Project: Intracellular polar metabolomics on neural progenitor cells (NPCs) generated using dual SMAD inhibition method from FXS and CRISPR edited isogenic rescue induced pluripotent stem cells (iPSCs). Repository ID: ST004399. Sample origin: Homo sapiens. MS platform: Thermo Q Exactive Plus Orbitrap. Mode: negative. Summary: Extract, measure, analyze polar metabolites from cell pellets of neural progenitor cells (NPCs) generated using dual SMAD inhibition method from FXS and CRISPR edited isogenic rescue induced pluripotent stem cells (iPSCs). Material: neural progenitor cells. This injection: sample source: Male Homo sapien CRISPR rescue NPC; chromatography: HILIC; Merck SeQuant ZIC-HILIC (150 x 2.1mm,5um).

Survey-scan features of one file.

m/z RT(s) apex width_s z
173.045 485 4.2e5 13 -
325.185 485 3.7e5 20 -
262.050 485 3.1e5 8 -
123.901 485 2.7e5 17 -
135.970 485 1.9e5 54 -
364.106 485 1.8e5 9 -
110.975 485 1.8e5 16 -
297.153 485 1.7e5 19 -
166.017 485 1.4e5 14 -
116.927 485 1.4e5 20 -
140.034 485 1.4e5 54 -
187.072 485 1.3e5 7 -
378.994 485 1.1e5 6 -
529.172 485 1.1e5 18 -
221.012 485 1.1e5 22 -
385.092 485 1.0e5 7 -
359.158 485 8.5e4 17 -
237.055 485 8.5e4 11 -
238.108 485 7.5e4 33 -
435.174 485 7.2e4 16 -
346.056 485 3.4e5 13 1
242.991 485 7.5e4 9 -
288.076 486 6.6e5 8 1
457.168 486 4.0e5 10 1
397.005 486 1.8e5 7 1
140.071 486 1.7e5 51 -
367.082 486 1.5e5 7 1
132.037 486 1.3e5 27 -
103.998 486 1.2e5 48 -
139.039 486 1.1e5 51 -
96.008 486 1.0e5 26 -
180.066 486 9.1e4 18 -
254.015 486 8.8e4 17 -
186.040 486 7.9e4 6 -
152.034 486 7.4e4 21 -
300.120 486 7.3e4 13 -
241.072 486 6.9e4 7 -
281.978 487 2.6e5 7 -
403.103 487 9.2e4 9 -
589.211 487 8.4e4 14 1
313.113 488 6.5e5 17 1
82.028 488 5.7e5 11 -
91.029 488 5.6e5 4 -
190.017 488 2.6e5 11 -
129.055 488 2.0e5 23 -
173.082 488 1.9e5 7 -
94.976 488 1.8e5 13 -
191.056 488 1.6e5 13 -
436.113 488 9.7e4 8 -
420.119 488 8.7e4 11 -
309.110 488 8.2e4 14 -
154.086 488 7.8e4 6 -
236.023 488 7.0e4 11 -
241.012 489 3.5e5 11 -
318.077 489 2.9e5 15 -
278.034 489 1.5e5 10 -
144.029 489 1.2e5 14 -
193.072 489 1.1e5 33 -
261.029 489 9.1e4 9 -
330.131 489 8.6e4 26 -
132.041 489 8.0e4 13 -
356.150 489 7.1e4 18 -
87.044 491 6.3e5 18 -
175.031 491 6.1e5 10 -
319.079 491 6.1e5 12 1
145.054 491 5.1e5 6 -
363.074 491 4.4e5 10 1
78.966 491 4.2e5 65 -
337.089 491 3.2e5 11 1
175.100 491 2.2e5 6 -
145.116 491 1.7e5 10 -
352.089 491 1.6e5 10 -
126.019 491 1.6e5 20 -
211.073 491 1.5e5 7 -
79.956 491 1.3e5 18 -
229.083 491 1.3e5 12 -
365.136 491 1.2e5 13 -
362.078 491 1.1e5 8 -
126.055 491 1.1e5 58 -
136.039 491 7.9e4 7 -
292.059 491 7.5e4 14 -
217.083 491 7.3e4 10 -
250.039 491 5.4e5 10 1
290.088 491 1.5e5 13 1
276.064 492 3.5e5 14 -
282.029 492 2.6e5 11 -
175.007 492 1.7e5 8 -
73.568 492 1.4e5 6 -
270.066 492 1.1e5 10 -
245.078 492 1.1e5 7 -
185.111 492 8.6e4 10 -
168.014 492 8.3e4 10 -
234.991 493 6.3e5 11 1
125.035 493 4.7e5 18 -
84.044 493 2.6e5 14 -
259.057 493 1.8e5 7 -
126.002 493 1.4e5 17 -
97.181 493 9.4e4 13 -
394.100 493 7.6e4 4 -
146.058 495 6.7e5 14 -
167.043 495 6.4e5 16 -
257.078 495 5.2e5 12 1
101.071 495 5.2e5 13 -
189.003 495 4.4e5 16 -
201.019 495 1.9e5 10 -
365.036 495 1.8e5 10 1
128.039 495 1.1e5 7 -
109.028 495 1.1e5 11 -
99.055 495 1.1e5 7 -
128.047 495 8.8e4 6 -
320.092 495 7.4e4 13 -
359.043 495 6.2e5 8 1
358.047 495 1.6e5 8 -
351.057 496 6.4e5 11 1
330.980 496 4.0e5 11 -
300.040 496 2.3e5 10 -
223.072 496 1.5e5 20 -
367.052 496 1.2e5 13 -
110.043 496 1.1e5 17 -
356.976 496 1.1e5 14 -
278.999 496 9.7e4 11 -
272.078 496 7.9e4 27 -
343.076 496 7.7e4 16 -
228.051 496 7.7e4 26 -
312.969 496 7.7e4 11 -
379.069 497 1.5e5 17 1
85.028 498 8.0e5 48 -
175.098 498 2.7e5 6 -
371.083 498 1.8e5 7 -
171.138 498 1.6e5 30 -
275.089 498 1.3e5 13 -
138.055 498 1.0e5 10 -
226.012 498 7.1e4 4 -
253.056 498 7.1e4 17 -
254.001 498 7.0e4 10 -
450.129 499 3.7e5 11 -
205.061 499 3.2e5 11 -
175.035 499 2.4e5 18 -
161.036 499 1.7e5 11 -
94.991 499 1.2e5 7 -
179.082 499 1.1e5 11 -
186.078 501 7.3e5 6 -
175.061 501 6.8e5 6 -
466.124 501 5.8e5 9 1
147.067 501 5.7e5 4 -
150.066 501 5.4e5 6 -
162.066 501 5.3e5 6 -
172.062 501 5.2e5 6 -
202.073 501 4.9e5 6 -
187.062 501 4.9e5 6 -
173.046 501 4.9e5 6 -
189.078 501 4.8e5 6 -
160.051 501 4.6e5 6 -
144.056 501 4.5e5 6 -
210.078 501 4.0e5 6 -
216.088 501 3.8e5 17 -
130.086 501 3.8e5 237 -
146.035 501 3.8e5 6 -
177.077 501 3.6e5 6 -
184.062 501 3.6e5 11 -
190.073 501 3.5e5 6 -
95.024 501 3.4e5 23 -
119.024 501 3.4e5 6 -
213.089 501 3.2e5 6 -
116.024 501 3.0e5 6 -
225.089 501 2.9e5 3 -
337.078 501 2.7e5 6 -
185.082 501 2.6e5 16 -
196.062 501 2.5e5 6 -
228.089 501 2.5e5 4 -
138.066 501 2.3e5 11 -
241.083 501 2.0e5 16 -
151.050 501 1.9e5 51 -
211.073 501 1.9e5 9 -
226.073 501 1.7e5 5 -
224.094 501 1.7e5 4 -
108.055 501 1.6e5 6 -
230.105 501 1.6e5 4 -
239.105 501 1.6e5 4 -
203.057 501 1.6e5 13 -
160.062 501 1.5e5 7 -
255.100 501 1.5e5 4 -
111.055 501 1.5e5 6 -
299.098 501 1.4e5 9 -
238.072 501 1.4e5 13 -
240.089 501 1.4e5 4 -
232.084 501 1.3e5 7 -
227.104 501 1.3e5 4 -
252.100 501 1.2e5 7 -
212.057 501 1.2e5 6 -
177.040 501 1.1e5 6 -
267.100 501 1.1e5 4 -
100.984 501 9.6e4 17 -
253.084 501 9.4e4 34 -
227.068 501 9.3e4 4 -
259.095 501 9.2e4 4 -
257.116 501 8.9e4 4 -
282.111 501 8.3e4 7 -
270.111 501 8.0e4 4 -
239.068 501 7.8e4 11 -
78.973 501 7.5e4 13 -
94.976 502 2.3e5 11 -
353.073 502 2.0e5 7 -
94.992 502 1.9e5 13 -
517.141 502 1.6e5 11 1
305.012 502 1.4e5 9 -
94.971 502 1.2e5 7 -
96.044 502 1.1e5 14 -
451.133 502 9.3e4 9 -
305.063 502 8.0e4 6 -
100.003 502 7.7e4 6 -
242.991 502 7.2e4 9 -
537.168 502 7.1e4 10 -
473.163 502 3.6e5 7 1
682.129 502 9.2e4 14 1
503.162 503 1.7e5 8 1
265.019 503 1.7e5 10 -
224.056 503 1.6e5 16 -
103.002 503 1.4e5 13 -
242.067 503 1.1e5 17 -
397.005 503 8.7e4 7 -
157.086 503 7.8e4 13 -
533.137 504 7.6e4 11 -
144.066 505 6.8e5 11 -
170.045 505 6.3e5 13 -
377.086 505 2.5e5 11 1
412.032 505 2.1e5 9 1
117.055 505 2.0e5 14 -
232.924 505 1.7e5 12 -
100.047 505 1.7e5 11 -
174.954 505 1.4e5 13 -
530.173 505 1.3e5 9 1
185.111 505 1.0e5 11 -
364.089 505 8.6e4 6 -
158.126 505 7.9e4 7 -
388.892 505 7.8e4 9 -
471.105 505 1.7e5 11 1
670.175 505 1.2e5 9 1
75.007 506 7.9e5 31 -
136.051 506 7.6e5 16 -
154.946 506 7.6e5 13 -
82.040 506 5.8e5 9 -
124.050 506 5.0e5 16 -
110.035 506 4.4e5 17 -
193.035 506 3.7e5 14 -
99.019 506 3.2e5 10 -
173.083 506 3.0e5 11 -
129.091 506 2.5e5 67 -
302.100 506 2.4e5 7 1
135.055 506 2.2e5 21 -
152.046 506 2.1e5 10 -
173.957 506 2.0e5 11 -
160.062 506 1.9e5 6 -
139.050 506 1.8e5 18 -
167.057 506 1.1e5 6 -
187.072 506 9.9e4 7 -
189.053 506 9.9e4 9 -
324.093 506 9.7e4 13 -
116.927 506 9.6e4 7 -
265.084 506 8.9e4 13 -
217.083 506 8.8e4 9 -
254.067 506 1.8e5 21 1
251.071 506 9.1e4 10 -
359.169 506 9.0e4 9 -
431.092 506 8.5e4 10 -
379.083 506 7.9e4 11 -
171.067 508 7.7e5 11 -
147.067 508 4.5e5 16 -
137.035 508 3.0e5 70 -
170.996 508 2.6e5 21 -
196.062 508 2.5e5 6 -
94.976 508 2.1e5 13 -
208.934 508 1.8e5 9 -
211.073 508 1.7e5 9 -
162.022 508 1.6e5 9 -
189.040 508 1.3e5 28 -
251.105 508 1.3e5 7 -
199.073 508 1.2e5 13 -
377.002 508 1.1e5 10 -
236.056 508 1.0e5 17 -
278.034 508 1.0e5 6 -
217.073 508 9.7e4 7 -
165.077 508 9.7e4 7 -
213.078 508 9.2e4 9 -
226.109 508 7.8e4 3 -
266.116 508 7.2e4 4 -
264.100 508 7.2e4 14 -
306.132 508 8.8e4 10 -
329.062 508 8.1e4 17 -
243.062 509 4.8e5 10 -
182.045 509 3.8e5 11 -
370.137 509 1.6e5 11 -
138.055 509 1.4e5 14 -
74.992 509 1.3e5 16 -
110.975 509 9.3e4 14 -
391.094 509 7.9e4 11 -
180.066 509 7.0e4 7 -
154.050 509 7.0e4 7 -
328.059 510 7.5e5 16 -
306.058 510 5.8e5 13 -
152.534 510 5.3e5 11 -
94.976 510 2.3e5 11 -
295.094 510 1.8e5 13 -
306.250 510 1.3e5 13 -
194.905 510 1.1e5 11 -
244.048 510 1.1e5 11 -
157.013 510 1.0e5 20 -
109.028 510 1.0e5 11 -
618.253 510 1.0e5 13 -
306.037 510 1.0e5 10 -
153.066 510 9.8e4 10 -
171.077 510 9.2e4 9 -
92.974 510 7.4e4 7 -
635.144 512 6.4e5 10 1
112.039 512 4.7e5 7 -
160.006 512 3.6e5 10 -
94.982 512 2.3e5 7 -
305.045 512 2.1e5 11 -
183.067 512 2.0e5 4 -
76.519 512 1.9e5 13 -
304.061 512 1.9e5 9 -
108.044 512 1.5e5 53 -
143.045 512 1.4e5 13 -
205.159 512 1.3e5 57 -
338.067 512 1.2e5 12 -
116.016 512 1.2e5 9 -
139.006 512 1.1e5 13 -
72.008 512 9.8e4 9 -
179.045 512 7.8e4 10 -
243.044 512 7.9e5 11 -
613.161 512 6.2e5 9 1
261.055 512 1.5e5 9 -
657.125 512 1.5e5 13 -
651.109 512 9.7e4 13 -
632.269 512 9.4e4 11 -
599.195 512 7.0e4 10 -
90.985 513 7.1e5 11 -
156.066 513 6.3e5 14 -
288.066 513 5.9e5 11 -
382.101 513 4.8e5 9 1
254.078 513 2.5e5 13 1
273.093 513 1.9e5 13 -
488.162 513 1.9e5 10 1
210.088 513 1.1e5 9 -
228.099 513 1.1e5 13 -
141.066 513 1.0e5 16 -
320.012 513 8.6e4 6 -
637.119 513 7.1e4 10 -
397.989 513 7.0e4 11 -
459.086 514 1.3e5 7 -
264.109 514 1.2e5 12 -
550.129 514 7.5e4 9 -
146.037 515 4.5e5 11 -
96.984 515 3.9e5 55 -
78.958 515 3.7e5 6 -
86.023 515 3.3e5 21 -
94.977 515 2.2e5 6 -
177.033 515 1.8e5 14 -
306.106 515 1.6e5 10 -
140.034 515 1.2e5 16 -
310.077 515 8.6e4 10 -
444.021 515 7.2e4 11 -
232.028 516 9.8e4 11 -
289.070 516 8.2e4 11 -
157.086 516 7.9e4 6 -
262.087 516 7.3e4 13 -
344.032 516 7.0e4 16 -
282.252 516 6.9e4 84 -
77.968 518 5.5e5 67 -
218.067 518 5.2e5 8 -
174.113 518 3.2e5 7 -
146.101 518 2.5e5 6 -
128.039 518 2.0e5 6 -
202.003 518 1.8e5 13 -
148.062 518 1.3e5 6 -
132.037 518 1.3e5 7 -
366.043 518 1.2e5 10 -
250.093 518 1.0e5 14 -
321.037 518 1.0e5 4 -
241.012 518 7.8e4 10 -
521.133 518 1.2e5 7 -
315.081 519 5.7e5 10 1
71.012 519 4.2e5 4 -
174.054 519 3.0e5 8 -
468.129 519 2.2e5 11 1
97.180 519 1.6e5 10 -
110.984 519 1.6e5 14 -
331.046 519 1.4e5 8 -
139.039 519 1.2e5 6 -
378.098 519 1.0e5 14 -
357.133 519 8.0e4 7 -
315.069 519 9.4e4 8 -
147.042 520 6.0e5 13 -
93.033 520 5.7e5 84 -
75.027 520 1.6e5 14 -
343.076 520 1.5e5 10 1
94.950 520 8.9e4 61 -
317.057 520 7.3e4 7 -
96.992 522 2.9e5 14 -
146.035 523 4.9e5 11 -
